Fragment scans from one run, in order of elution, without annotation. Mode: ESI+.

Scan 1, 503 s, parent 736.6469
88.1132:161 100.1133:123 264.2679:149 265.2724:89 369.3546:63 431.2840:58 613.6132:67 630.6218:105 631.6199:999 649.6347:285 676.4827:60 701.5806:107 736.6448:781

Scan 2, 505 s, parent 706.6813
59.0636:112 264.2715:12 409.3327:11 463.3728:11 491.4092:5 519.4524:6 545.4584:8 605.6007:13 630.6128:37 648.6304:11 689.5774:8 704.4109:6 706.6823:999

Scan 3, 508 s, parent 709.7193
59.0629:76 88.1136:155 236.2258:18 236.2401:43 264.2635:15 264.2747:13 340.2978:13 369.3506:14 414.3566:17 491.3885:16 496.2673:12 519.4227:17 522.4559:17 552.3226:13 586.5938:31 604.6058:399 608.3765:18 608.4103:22 610.6125:13 610.6434:40 619.5104:45 622.6087:189 622.6550:14 649.5238:28 664.4550:16 664.6393:23 674.5789:19 691.6398:19 709.7094:999

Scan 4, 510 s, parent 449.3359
59.0632:659 350.3446:213 405.2465:37 419.3287:38 449.3351:999

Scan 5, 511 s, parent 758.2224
147.0640:26 184.0743:200 207.0301:21 221.0784:13 221.0915:15 266.9936:21 281.0515:148 282.2769:11 326.9702:21 341.0201:66 355.0693:57 411.3138:9 415.0378:43 429.0884:80 503.1038:112 741.5262:25 758.2183:999

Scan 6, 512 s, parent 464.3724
74.0983:993 88.1140:59 100.1134:63 149.0189:77 162.9478:180 223.0654:37 264.2746:41 319.1823:45 321.2027:90 343.0225:163 413.8168:51 417.3385:103 425.3223:203 434.3351:999

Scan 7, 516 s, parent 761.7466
184.0730:273 185.0773:40 264.2684:129 278.2852:43 626.6206:77 644.6325:999 662.6434:291 761.7500:253

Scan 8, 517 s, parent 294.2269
59.0520:80 83.0869:178 84.0821:72 84.0967:72 88.1135:159 100.1134:999 113.9538:167 126.0912:88 129.0716:59 131.9513:225 146.0639:94 157.0521:408 159.0956:132 161.0960:747 168.1168:203 174.0094:309 201.1157:148 203.0936:74 203.1087:565 209.1374:113 210.1296:189 211.1046:151 211.1506:417 221.1188:543 234.0598:80 235.1136:120 235.1558:80 235.1774:80 238.1292:121 252.1313:124 252.1600:62 252.1734:103 266.1532:128 277.1295:282 277.1712:87 277.1870:462

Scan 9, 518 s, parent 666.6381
252.2676:61 264.2684:243 282.2743:39 313.2740:34 339.2887:108 367.3199:81 369.3600:55 551.5167:50 618.6176:39 618.6376:45 630.6165:291 631.5681:181 648.6270:999 649.5758:39 666.6309:534

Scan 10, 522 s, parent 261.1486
83.0040:51 98.9766:999 99.9838:93 113.0585:39 140.0004:303 141.0066:121 158.9974:187 159.0325:382 160.0015:254 160.0328:115 160.0416:70 160.0524:70 177.0666:74 200.9669:79 201.0226:118 201.0547:202 242.9552:58 243.1510:115

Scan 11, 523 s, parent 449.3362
59.0630:999 350.3407:120 354.9299:38 366.1762:51 366.2032:96

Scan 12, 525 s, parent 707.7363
59.0634:145 88.1135:293 184.0719:155 215.1701:24 262.2540:40 266.2846:40 268.2999:47 338.2831:120 370.3674:47 434.3233:34 468.3869:35 468.4187:203 524.4748:196 548.4662:143 592.5723:60 602.6216:250 608.6346:656 620.6319:719 630.5280:184 630.5624:61 634.6484:82 644.6409:214 648.5283:62 662.6520:40 672.5749:246 672.6063:187 690.5772:64 690.6015:43 707.7365:999

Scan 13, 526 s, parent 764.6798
74.0989:7 83.0867:10 100.1127:178 579.5333:45 647.6512:6 665.6645:13 764.6746:999

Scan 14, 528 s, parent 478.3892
88.0768:106 88.1132:999 478.3850:950

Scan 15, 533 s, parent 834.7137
184.0726:58 205.1614:6 281.0540:9 355.0832:11 356.0689:7 429.3814:6 489.3944:10 513.3906:17 521.4557:83 523.4681:22 535.4342:114 537.4527:128 547.4734:96 549.4891:55 561.4509:125 563.4666:87 565.4889:14 575.5049:37 577.5247:36 589.4783:131 591.5020:45 603.5311:7 617.5110:48 651.5152:12 651.5433:25 672.6417:13 775.4896:7 775.5250:16 775.5626:19 775.5947:13 799.6725:26 799.7131:6 817.6908:95 831.9504:6 832.0644:9 834.7161:999

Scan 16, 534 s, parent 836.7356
184.0726:143 243.2150:27 261.2189:55 519.4414:38 521.4430:26 523.4705:279 536.4426:40 537.4473:120 538.4595:44 545.4501:160 547.4782:28 549.4671:49 549.4948:47 551.4924:32 562.4540:30 563.4669:107 565.4799:34 573.4839:159 575.5012:26 575.5237:27 577.5204:89 591.4890:59 591.5121:30 619.5168:54 619.5418:29 653.6114:97 672.6272:59 716.4312:29 716.4709:33 776.6163:29 777.6004:169 783.6874:111 801.6966:721 819.6873:37 819.7217:39 836.7283:999

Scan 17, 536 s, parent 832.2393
147.0656:8 184.0726:30 221.0856:36 266.9966:12 281.0517:63 341.0196:22 355.0699:208 400.9825:7 415.0404:18 429.0897:42 503.1115:40 577.1273:22 772.0827:6 773.5112:8 815.2192:8 829.5757:9 832.2407:999

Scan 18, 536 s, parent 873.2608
59.0633:46 88.1094:10 125.0011:8 184.0745:142 185.0724:13 561.4825:13 573.4713:11 575.4659:23 577.4819:7 599.4984:10 785.5926:11 786.5690:27 786.5967:85 786.6262:45 786.6580:8 813.0956:16 843.0767:8 855.7091:8 873.2684:999

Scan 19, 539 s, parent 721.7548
59.0625:72 88.1134:266 266.2869:35 282.3191:58 338.2805:33 369.3531:63 370.3542:72 397.2793:41 424.3860:33 451.2222:41 580.5403:143 604.6223:92 604.6490:110 606.5474:29 616.6406:91 622.6490:838 634.6476:387 653.6558:53 658.6492:36 686.6154:78 686.6541:37 704.6275:43 721.7525:999

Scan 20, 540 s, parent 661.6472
346.3350:62 360.3522:65 626.6123:999 661.6474:185

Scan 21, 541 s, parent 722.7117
59.0630:115 263.2360:23 369.3549:28 423.3488:148 425.3646:484 435.3449:29 437.3633:86 439.3831:18 449.3641:268 451.3808:59 453.3895:21 463.3786:200 465.4036:24 477.3923:96 479.3957:20 491.4130:51 505.4272:50 519.4517:25 521.4556:44 522.5156:20 533.4589:76 535.4666:51 547.4703:96 561.4908:177 575.5030:248 589.5190:68 603.5353:52 605.6391:26 607.5597:29 623.6580:121 635.6563:16 646.6486:39 704.6973:27 705.5026:23 705.6016:26 722.7110:999

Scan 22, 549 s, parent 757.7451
83.0869:36 100.1133:567 337.2410:27 338.2449:19 697.5891:70 757.7423:999

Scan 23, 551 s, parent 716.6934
59.0633:217 282.2770:9 716.6924:999

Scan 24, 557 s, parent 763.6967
184.0735:42 261.2214:89 262.2251:57 463.3787:223 464.3834:331 465.3948:462 466.3989:710 467.4108:538 468.4145:817 489.3954:545 490.3991:999 491.4110:84 492.4139:144 494.4291:38 517.4257:108 518.4299:259 519.4437:36 520.4467:80 522.4602:65 545.4576:92 546.4593:277 547.4715:50 548.4757:133 550.4904:38 573.4883:234 574.4920:769 575.5045:193 576.5087:654 601.5216:80 602.5217:355 728.6278:152 746.6386:497 761.2280:48

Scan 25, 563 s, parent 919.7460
601.5200:58 602.5228:145 603.5347:29 604.5388:63 620.5236:6 637.4775:8 859.5963:14 866.7680:10 884.7766:166 902.7900:32 919.7362:999

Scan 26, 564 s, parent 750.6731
88.0771:8 88.1135:82 339.2857:5 369.3546:8 449.3630:7 451.3797:69 453.3931:57 463.3792:14 465.3926:16 467.4142:6 477.3949:71 479.4051:40 481.4270:9 491.4093:33 493.4237:63 495.4482:5 505.4263:22 507.4436:11 509.4525:12 521.4524:23 533.4609:6 535.4706:17 549.4894:130 561.4943:24 563.5016:78 575.5016:22 577.5246:15 589.5176:10 591.5283:12 603.5332:12 651.6915:5 733.6187:8 748.2480:7 748.2956:6 750.6648:999

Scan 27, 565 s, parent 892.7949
339.2873:11 573.4891:19 575.5032:348 576.5066:23 577.5180:176 578.5261:13 579.5281:18 591.4942:26 592.5006:64 593.5076:103 594.5186:18 595.5211:22 596.4725:15 597.4818:22 598.4899:11 599.4899:12 601.5182:138 603.5340:314 604.5393:23 605.5443:28 617.5113:11 618.5178:39 619.5228:60 827.6662:15 839.7448:17 857.7556:303 875.7626:110 892.7884:999

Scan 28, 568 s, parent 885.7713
88.0760:58 88.1135:70 100.1131:45 184.0722:44 573.4865:444 574.4908:717 575.5008:520 576.5045:999 601.5179:53 602.5211:69 612.4670:40 625.5159:70 626.5213:209 850.6982:68 868.7035:427 882.9092:30

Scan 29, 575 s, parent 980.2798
147.0668:12 221.0807:12 221.0873:19 281.0514:58 341.0208:31 355.0723:62 369.1238:16 415.0425:22 429.0858:105 503.1053:106 725.1646:9 822.6835:26 898.7088:33 963.2339:11 963.6895:7 963.7180:37 977.1479:11 980.2745:999

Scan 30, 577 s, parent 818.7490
261.2233:34 262.2240:34 263.2350:36 517.4260:79 518.4272:238 519.4370:525 520.4440:914 521.4482:999 522.4597:310 523.4630:301 544.4470:60 545.4507:113 546.4601:136 547.4648:152 548.4761:35 549.4777:41 572.4764:79 573.4788:147 574.4908:92 575.4953:125 599.5022:136 600.5068:563 601.5104:863 602.5214:65 603.5248:114 783.6742:119 801.6884:738

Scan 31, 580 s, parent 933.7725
59.0631:247 88.1151:32 832.7181:38 848.6785:999 873.6100:50 873.6378:30 873.7094:30 889.6973:33 898.7783:37 916.7726:64

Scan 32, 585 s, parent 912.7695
88.0770:23 88.1134:69 575.4998:22 599.5032:22 601.5196:528 603.5350:272 613.4836:34 615.4979:16 625.5194:23 895.7374:158 912.7751:999

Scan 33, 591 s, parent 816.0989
184.0718:999 577.5160:78

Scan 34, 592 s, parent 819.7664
261.2221:69 262.2246:34 263.2372:42 313.2746:33 518.4294:31 519.4418:345 520.4449:573 521.4571:658 522.4600:999 523.4724:403 524.4753:668 545.4572:540 546.4600:983 547.4724:232 548.4760:467 549.4895:94 550.4917:168 573.4884:406 574.4910:885 575.5040:261 576.5071:519 578.5234:33 601.5192:199 602.5229:569 603.5339:38 604.5381:124 784.6904:163 802.7010:500 817.1025:48

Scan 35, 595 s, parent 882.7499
149.1325:7 197.0807:75 198.0839:34 199.0853:7 243.2113:7 261.2214:9 325.2738:8 337.2740:12 561.4883:79 573.4865:7 583.4730:26 585.4872:103 587.5029:142 589.5179:44 595.4720:21 597.4874:88 599.5029:24 601.5187:47 611.5040:8 623.5044:25 847.7077:22 864.8158:20 865.7151:210 882.7487:999

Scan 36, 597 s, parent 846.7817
243.2095:57 244.2147:48 261.2222:92 262.2251:76 311.2587:45 313.2725:56 314.2778:52 523.4715:43 524.4712:46 525.4807:42 545.4556:88 546.4599:303 547.4658:405 548.4763:243 549.4854:695 550.4915:954 551.4953:999 552.5096:70 553.5103:59 571.4713:139 572.4756:492 573.4818:721 574.4918:345 575.4968:480 576.5059:116 577.5124:163 578.5232:40 599.5070:55 600.5089:225 601.5116:401 602.5242:111 603.5298:166 604.5404:111 605.5424:159 811.7061:187 829.7213:738

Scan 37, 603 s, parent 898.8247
261.2209:41 269.2259:30 287.2368:54 288.2418:43 313.2720:37 337.2738:39 338.2767:44 339.2874:76 340.2930:63 549.4835:32 550.4896:61 551.4949:57 574.4878:64 575.5032:289 576.5081:676 577.5106:766 597.4863:117 598.4913:418 599.4975:602 600.5063:437 601.5136:644 602.5231:456 603.5272:520 604.5403:129 605.5422:137 623.5053:40 624.5085:155 625.5120:239 626.5204:114 627.5261:134 653.5415:39 863.7333:138 881.7512:999 895.8966:45

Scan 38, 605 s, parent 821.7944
263.2366:43 519.4410:41 520.4440:71 521.4561:249 522.4594:417 523.4713:696 524.4741:992 547.4712:644 548.4743:999 549.4871:140 550.4905:278 552.5056:54 575.5026:488 576.5057:922 577.5182:92 578.5214:223 603.5352:56 604.5380:169 786.7042:32 804.7147:81 819.1125:32

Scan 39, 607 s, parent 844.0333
184.0746:471 826.7176:999

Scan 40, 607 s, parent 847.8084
261.2219:48 263.2373:45 313.2744:52 546.4592:33 547.4728:388 548.4756:621 549.4872:618 550.4902:864 551.5037:261 552.5076:440 573.4877:648 574.4907:999 575.5034:399 576.5060:699 577.5190:77 578.5225:162 601.5198:279 602.5225:605 603.5346:116 604.5390:109 812.7215:125 830.7318:431 845.0455:42

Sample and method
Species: Homo sapiens
Treatment: peak exercise
Material: plasma
Method: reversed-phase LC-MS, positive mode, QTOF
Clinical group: scleroderma, low risk of PAH
Data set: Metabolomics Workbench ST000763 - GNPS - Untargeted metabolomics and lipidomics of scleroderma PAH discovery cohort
